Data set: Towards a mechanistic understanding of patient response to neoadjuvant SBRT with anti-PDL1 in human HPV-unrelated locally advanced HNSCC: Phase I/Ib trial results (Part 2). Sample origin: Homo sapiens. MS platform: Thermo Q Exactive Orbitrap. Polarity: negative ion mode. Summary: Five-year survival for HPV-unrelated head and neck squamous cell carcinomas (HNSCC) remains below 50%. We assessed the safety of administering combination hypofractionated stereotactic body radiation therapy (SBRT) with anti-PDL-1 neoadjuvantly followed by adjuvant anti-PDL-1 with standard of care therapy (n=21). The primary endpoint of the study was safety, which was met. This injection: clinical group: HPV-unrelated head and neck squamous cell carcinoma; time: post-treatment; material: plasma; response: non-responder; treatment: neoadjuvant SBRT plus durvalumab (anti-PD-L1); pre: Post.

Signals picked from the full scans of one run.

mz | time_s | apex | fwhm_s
384.959 | 54 | 2.6e4 | 17
399.961 | 54 | 2.3e4 | 11
425.949 | 54 | 1.2e4 | 9
222.871 | 54 | 1.2e4 | 14
401.953 | 54 | 1.1e4 | 13
386.954 | 54 | 9.2e3 | 11
350.002 | 54 | 8.7e3 | 20
382.958 | 54 | 8.3e3 | 12
353.010 | 54 | 8.0e3 | 13
143.914 | 54 | 2.3e4 | 12
212.873 | 54 | 1.7e4 | 8
76.957 | 54 | 1.5e4 | 13
236.861 | 54 | 1.4e4 | 8
176.983 | 54 | 1.4e4 | 14
72.968 | 54 | 1.2e4 | 8
192.022 | 54 | 1.2e4 | 41
82.016 | 54 | 9.4e3 | 30
172.928 | 54 | 8.6e3 | 9
92.931 | 54 | 7.7e3 | 10
425.998 | 54 | 6.6e3 | 5
90.934 | 55 | 2.6e4 | 8
198.904 | 55 | 9.7e3 | 7
184.949 | 55 | 9.2e3 | 12
178.902 | 55 | 8.8e3 | 9
194.876 | 55 | 7.9e3 | 11
138.909 | 56 | 7.0e3 | 8
115.002 | 56 | 5.4e3 | 4
365.988 | 56 | 7.9e3 | 9
129.016 | 57 | 1.2e4 | 15
173.056 | 57 | 8.0e3 | 11
162.030 | 57 | 6.0e3 | 4
134.972 | 57 | 2.9e4 | 13
132.922 | 57 | 2.6e4 | 53
76.969 | 57 | 1.6e4 | 45
104.034 | 57 | 1.6e4 | 16
188.905 | 57 | 1.4e4 | 11
150.946 | 57 | 9.1e3 | 12
353.995 | 57 | 8.2e3 | 37
159.040 | 57 | 6.6e3 | 6
91.029 | 58 | 1.6e5 | 5
187.097 | 58 | 4.1e4 | 4
156.920 | 58 | 1.5e4 | 14
98.954 | 58 | 1.4e4 | 15
95.979 | 58 | 1.3e4 | 14
144.998 | 58 | 1.3e4 | 13
152.938 | 58 | 1.2e4 | 22
161.011 | 58 | 1.1e4 | 14
200.889 | 58 | 6.0e3 | 6
131.035 | 58 | 1.0e4 | 9
66.008 | 59 | 3.6e4 | 55
83.000 | 59 | 1.1e4 | 54
130.013 | 59 | 7.6e3 | 25
166.899 | 60 | 6.2e3 | 6
344.005 | 60 | 4.7e4 | 35
118.925 | 60 | 2.8e4 | 10
201.025 | 60 | 6.7e3 | 11
157.930 | 60 | 6.4e3 | 11
177.041 | 60 | 6.2e3 | 7
183.015 | 60 | 5.7e3 | 2
196.842 | 61 | 1.2e5 | 52
162.967 | 61 | 6.7e4 | 33
255.087 | 61 | 4.3e4 | 5
161.893 | 61 | 3.7e4 | 57
234.975 | 61 | 1.5e4 | 48
153.029 | 61 | 1.2e4 | 52
141.922 | 61 | 8.2e3 | 26
96.976 | 61 | 7.6e3 | 44
154.935 | 61 | 7.6e3 | 5
144.029 | 61 | 7.4e3 | 44
171.498 | 61 | 6.8e3 | 18
239.077 | 61 | 6.7e3 | 21
104.010 | 61 | 6.4e3 | 4
125.054 | 61 | 5.8e3 | 5
149.060 | 61 | 5.7e3 | 6
109.998 | 62 | 6.6e3 | 9
101.974 | 62 | 5.8e3 | 14
115.002 | 62 | 5.7e3 | 23
174.946 | 62 | 5.6e3 | 5
91.029 | 62 | 1.6e5 | 3
295.807 | 62 | 3.8e4 | 55
118.925 | 62 | 3.0e4 | 4
351.997 | 62 | 1.7e4 | 40
162.933 | 62 | 1.0e4 | 47
106.927 | 62 | 8.9e3 | 48
356.992 | 62 | 6.5e3 | 6
146.071 | 62 | 5.8e3 | 7
117.044 | 62 | 5.8e3 | 5
113.980 | 62 | 5.6e3 | 9
109.014 | 62 | 5.5e3 | 8
100.924 | 62 | 5.2e3 | 6
107.011 | 63 | 1.0e4 | 37
124.014 | 64 | 4.8e4 | 38
120.019 | 64 | 3.6e4 | 52
118.003 | 64 | 1.9e4 | 26
131.035 | 64 | 1.4e4 | 4
121.998 | 64 | 1.4e4 | 13
147.030 | 64 | 1.4e4 | 31
159.030 | 64 | 9.6e3 | 30
145.014 | 64 | 8.2e3 | 14
79.016 | 64 | 5.5e3 | 5
93.019 | 64 | 5.1e3 | 4
133.014 | 64 | 4.9e3 | 7
148.014 | 64 | 4.7e3 | 5
123.019 | 64 | 3.2e4 | 54
90.932 | 64 | 2.4e4 | 47
136.014 | 64 | 1.6e4 | 52
121.003 | 64 | 1.1e4 | 29
108.027 | 64 | 6.3e3 | 20
146.982 | 64 | 5.8e3 | 7
196.072 | 64 | 5.4e3 | 4
98.011 | 65 | 9.7e3 | 26
162.030 | 65 | 7.9e3 | 41
144.019 | 65 | 6.8e3 | 29
97.003 | 65 | 4.1e4 | 54
94.003 | 65 | 2.6e4 | 53
124.998 | 65 | 8.1e3 | 41
117.019 | 65 | 6.8e3 | 7
106.003 | 65 | 5.9e3 | 5
133.998 | 65 | 5.4e3 | 5
100.014 | 65 | 4.4e3 | 3
138.909 | 66 | 5.3e3 | 4
116.078 | 67 | 6.0e3 | 7
159.939 | 67 | 5.2e3 | 5
177.077 | 68 | 6.1e3 | 24
90.008 | 68 | 6.1e4 | 21
131.035 | 68 | 1.4e4 | 8
107.995 | 68 | 1.1e4 | 20
123.030 | 68 | 8.6e3 | 49
167.056 | 68 | 5.9e3 | 6
207.105 | 68 | 5.7e3 | 12
174.969 | 68 | 5.5e3 | 25
158.938 | 68 | 4.4e3 | 3
163.025 | 68 | 3.9e3 | 6
165.041 | 69 | 9.8e3 | 34
129.018 | 69 | 6.8e3 | 20
236.971 | 69 | 6.1e3 | 20
217.002 | 69 | 6.0e3 | 15
97.028 | 69 | 5.2e3 | 7
126.935 | 70 | 4.8e3 | 7
208.939 | 70 | 8.2e3 | 45
123.038 | 70 | 6.5e3 | 44
125.054 | 70 | 6.0e3 | 9
128.009 | 70 | 5.6e3 | 9
171.001 | 70 | 5.3e3 | 11
349.006 | 71 | 1.2e4 | 23
93.008 | 72 | 5.6e4 | 53
86.006 | 72 | 5.7e3 | 14
132.019 | 72 | 1.2e4 | 37
176.983 | 72 | 6.9e3 | 6
66.016 | 72 | 6.8e3 | 17
117.045 | 72 | 5.8e3 | 5
115.002 | 72 | 5.8e3 | 3
89.034 | 72 | 5.7e3 | 6
217.952 | 72 | 5.6e3 | 9
85.064 | 72 | 5.4e3 | 7
356.992 | 72 | 4.8e3 | 5
147.920 | 72 | 4.8e3 | 3
115.014 | 73 | 2.3e4 | 52
174.946 | 73 | 6.6e3 | 23
109.998 | 73 | 6.2e3 | 11
199.097 | 73 | 5.1e3 | 12
188.905 | 73 | 4.1e3 | 3
163.025 | 73 | 4.9e3 | 5
154.050 | 73 | 4.3e3 | 2
112.026 | 73 | 4.2e3 | 4
230.012 | 74 | 3.3e4 | 7
131.035 | 74 | 1.2e4 | 3
166.899 | 74 | 7.8e3 | 36
130.058 | 75 | 3.9e4 | 15
197.042 | 75 | 1.8e4 | 15
154.025 | 75 | 8.5e3 | 42
76.002 | 75 | 8.0e3 | 47
126.943 | 75 | 4.4e3 | 3
206.897 | 75 | 4.4e3 | 4
131.035 | 76 | 9.7e3 | 2
171.498 | 76 | 5.0e3 | 9
194.988 | 76 | 4.7e3 | 4
118.931 | 76 | 1.0e4 | 26
209.067 | 76 | 4.0e3 | 6
91.029 | 77 | 1.7e5 | 5
222.030 | 77 | 4.9e3 | 8
109.003 | 77 | 2.2e4 | 46
167.045 | 77 | 6.0e3 | 32
142.061 | 77 | 5.8e3 | 5
171.001 | 77 | 4.9e3 | 5
166.025 | 77 | 4.4e3 | 5
154.946 | 78 | 1.0e4 | 46
325.818 | 78 | 6.8e3 | 34
167.056 | 78 | 5.0e3 | 5
147.055 | 78 | 4.9e3 | 5
220.960 | 78 | 1.2e4 | 50
289.995 | 78 | 8.0e3 | 27
180.041 | 78 | 7.1e3 | 43
76.011 | 78 | 5.2e3 | 13
353.010 | 78 | 4.8e3 | 10
116.042 | 78 | 4.7e3 | 9
155.001 | 79 | 3.0e4 | 55
150.030 | 79 | 1.9e4 | 52
131.035 | 79 | 1.3e4 | 3
114.029 | 79 | 1.0e4 | 50
216.853 | 79 | 9.7e3 | 30
248.033 | 79 | 8.1e3 | 13
356.992 | 79 | 6.1e3 | 10
151.025 | 79 | 5.4e3 | 27
207.946 | 79 | 5.1e3 | 16
124.954 | 79 | 4.7e3 | 7
91.029 | 79 | 1.7e5 | 7
159.893 | 79 | 6.3e4 | 56
96.008 | 79 | 6.1e4 | 53
193.910 | 79 | 4.7e4 | 50
206.861 | 79 | 4.3e4 | 33
172.957 | 79 | 3.1e4 | 42
352.997 | 79 | 1.8e4 | 37
139.014 | 79 | 1.0e4 | 48
240.910 | 79 | 1.0e4 | 39
207.105 | 79 | 6.5e3 | 9
109.014 | 79 | 6.4e3 | 31
129.018 | 79 | 6.1e3 | 5
119.034 | 79 | 5.5e3 | 14
222.955 | 79 | 5.4e3 | 6
154.050 | 79 | 5.3e3 | 4
100.014 | 79 | 5.1e3 | 9
126.038 | 79 | 5.1e3 | 14
158.035 | 79 | 5.0e3 | 6
112.026 | 79 | 4.8e3 | 5
234.872 | 79 | 4.3e3 | 3
253.809 | 80 | 9.6e4 | 56
162.892 | 80 | 9.2e4 | 57
160.892 | 80 | 6.6e4 | 57
156.894 | 80 | 5.9e4 | 56
142.899 | 80 | 5.3e4 | 48
232.059 | 80 | 3.1e4 | 16
138.030 | 80 | 3.0e4 | 52
194.905 | 80 | 2.9e4 | 42
299.802 | 80 | 2.0e4 | 53
118.898 | 80 | 1.9e4 | 17
138.889 | 80 | 1.0e4 | 34
106.013 | 80 | 8.3e3 | 29
241.217 | 80 | 8.0e3 | 42
204.063 | 80 | 7.2e3 | 15
232.921 | 80 | 6.7e3 | 14
217.002 | 80 | 6.3e3 | 11
177.041 | 80 | 6.0e3 | 24
213.149 | 80 | 5.9e3 | 7
238.833 | 80 | 5.8e3 | 25
232.975 | 80 | 5.3e3 | 5
201.077 | 80 | 5.0e3 | 3
161.937 | 80 | 4.3e3 | 16
120.895 | 80 | 7.5e3 | 22
105.029 | 80 | 5.7e3 | 7
140.071 | 80 | 5.0e3 | 6
214.072 | 81 | 6.0e3 | 5
165.074 | 82 | 6.6e4 | 15
178.050 | 82 | 5.6e4 | 10
147.044 | 82 | 2.5e4 | 15
180.066 | 82 | 1.4e4 | 14
354.993 | 82 | 7.4e3 | 39
238.870 | 82 | 5.1e3 | 7
264.836 | 82 | 4.9e3 | 11
164.034 | 82 | 4.7e3 | 6
190.050 | 83 | 8.2e3 | 15
106.016 | 83 | 3.6e3 | 4
131.035 | 84 | 1.3e4 | 7
119.033 | 84 | 5.7e3 | 3
150.946 | 84 | 5.7e3 | 6
115.001 | 84 | 5.5e3 | 10
116.958 | 84 | 4.0e3 | 3
142.040 | 84 | 4.8e3 | 4
195.905 | 84 | 4.1e3 | 6
207.077 | 85 | 6.4e3 | 13
142.061 | 85 | 4.4e3 | 7
176.983 | 85 | 4.2e3 | 7
118.931 | 86 | 9.3e3 | 5
158.938 | 86 | 5.8e3 | 9
144.019 | 86 | 4.9e3 | 14
109.998 | 86 | 4.9e3 | 18
222.884 | 86 | 4.7e3 | 10
83.995 | 86 | 3.8e3 | 9
132.899 | 86 | 3.8e4 | 27
164.894 | 86 | 3.6e4 | 56
158.892 | 86 | 3.5e4 | 57
226.830 | 86 | 2.4e4 | 26
204.980 | 86 | 2.0e4 | 7
80.915 | 86 | 1.1e4 | 54
142.025 | 86 | 1.1e4 | 18
149.034 | 86 | 7.8e3 | 49
66.016 | 86 | 6.0e3 | 21
108.027 | 86 | 5.5e3 | 8
76.011 | 86 | 5.5e3 | 13
150.001 | 86 | 5.2e3 | 8
153.054 | 86 | 4.7e3 | 7
144.073 | 86 | 4.2e3 | 4
117.044 | 86 | 4.1e3 | 5
171.001 | 86 | 4.0e3 | 5
91.029 | 87 | 1.6e5 | 3
88.987 | 87 | 5.4e4 | 40
140.985 | 87 | 5.2e4 | 55
103.002 | 87 | 4.7e4 | 35
132.029 | 87 | 1.9e4 | 56
208.960 | 87 | 1.2e4 | 29
152.885 | 87 | 9.6e3 | 37
365.003 | 87 | 8.0e3 | 46
100.924 | 87 | 5.8e3 | 12
292.945 | 87 | 5.6e3 | 5
366.984 | 87 | 5.2e3 | 4
167.070 | 87 | 4.8e3 | 7
145.024 | 87 | 4.8e3 | 10
139.075 | 87 | 4.7e3 | 4
201.077 | 87 | 4.6e3 | 4
147.055 | 87 | 4.5e3 | 5
239.077 | 87 | 4.4e3 | 11
131.035 | 87 | 1.2e4 | 5
147.920 | 87 | 5.8e3 | 9
86.006 | 88 | 5.7e3 | 12
79.016 | 89 | 5.3e3 | 14
100.014 | 89 | 5.2e3 | 10
266.834 | 89 | 4.3e3 | 4
134.071 | 89 | 6.2e3 | 11
134.046 | 89 | 5.1e3 | 6
116.971 | 89 | 4.4e3 | 5
154.013 | 89 | 4.1e3 | 2
143.034 | 90 | 5.6e3 | 7
201.112 | 90 | 3.8e4 | 7
153.867 | 90 | 9.0e3 | 28
144.110 | 90 | 6.2e3 | 25
161.912 | 90 | 4.9e3 | 14
151.014 | 90 | 4.2e3 | 3
206.897 | 90 | 3.7e3 | 3
135.893 | 91 | 8.3e4 | 32
197.807 | 91 | 3.4e4 | 5
195.810 | 91 | 2.8e4 | 4
150.888 | 91 | 2.8e4 | 25
199.804 | 91 | 1.7e4 | 5
163.839 | 91 | 8.6e3 | 13
257.819 | 91 | 7.7e3 | 12
155.865 | 91 | 6.2e3 | 24
76.957 | 91 | 6.1e3 | 12
119.033 | 91 | 5.8e3 | 11
345.999 | 91 | 5.5e3 | 5
154.050 | 91 | 5.4e3 | 13
217.952 | 91 | 4.8e3 | 5
142.040 | 91 | 4.7e3 | 6
118.028 | 91 | 4.0e3 | 3
243.909 | 91 | 9.3e3 | 29
255.822 | 91 | 9.1e3 | 17
129.017 | 91 | 5.9e3 | 5
139.039 | 91 | 5.7e3 | 4
353.010 | 91 | 4.4e3 | 5
147.019 | 92 | 4.8e3 | 15
232.921 | 92 | 4.2e3 | 5
366.984 | 92 | 4.1e3 | 4
116.958 | 92 | 4.0e3 | 5
188.904 | 92 | 5.0e3 | 10
131.035 | 93 | 1.3e4 | 4
165.836 | 94 | 9.3e3 | 16
188.985 | 95 | 6.3e4 | 7
102.987 | 95 | 5.7e3 | 26
131.000 | 95 | 5.0e3 | 5
266.834 | 95 | 4.8e3 | 4
203.936 | 95 | 4.8e3 | 6
236.971 | 96 | 4.8e3 | 9
158.938 | 96 | 5.2e3 | 8
118.028 | 96 | 4.7e3 | 6
100.924 | 96 | 4.1e3 | 10
153.091 | 96 | 3.8e3 | 5
112.003 | 97 | 1.4e4 | 52
131.035 | 97 | 1.3e4 | 4
108.027 | 97 | 6.0e3 | 8
213.113 | 97 | 5.1e3 | 5
134.046 | 97 | 4.8e3 | 4
147.019 | 97 | 4.2e3 | 6
91.029 | 97 | 1.8e5 | 10
111.019 | 97 | 8.1e4 | 53
72.992 | 97 | 7.8e4 | 55
118.013 | 97 | 7.9e3 | 43
167.045 | 97 | 7.6e3 | 9
129.018 | 97 | 7.5e3 | 5
96.027 | 97 | 7.0e3 | 43
173.056 | 97 | 5.5e3 | 17
170.081 | 97 | 4.7e3 | 3
83.049 | 97 | 4.2e3 | 6
114.038 | 99 | 1.5e4 | 38
178.942 | 99 | 9.6e3 | 9
171.019 | 99 | 9.0e3 | 50
96.976 | 99 | 4.7e3 | 3
76.986 | 100 | 4.7e4 | 35
183.926 | 100 | 4.5e4 | 42
100.963 | 100 | 2.3e4 | 6
270.812 | 100 | 1.8e4 | 53
207.941 | 100 | 1.4e4 | 18
156.990 | 100 | 1.3e4 | 7
309.823 | 100 | 1.3e4 | 10
144.998 | 100 | 1.2e4 | 30
116.958 | 100 | 8.7e3 | 5
234.923 | 100 | 8.5e3 | 4
116.070 | 100 | 8.3e3 | 13
101.974 | 100 | 7.9e3 | 20
168.951 | 100 | 7.3e3 | 5
213.185 | 100 | 6.5e3 | 29
140.070 | 100 | 6.3e3 | 13
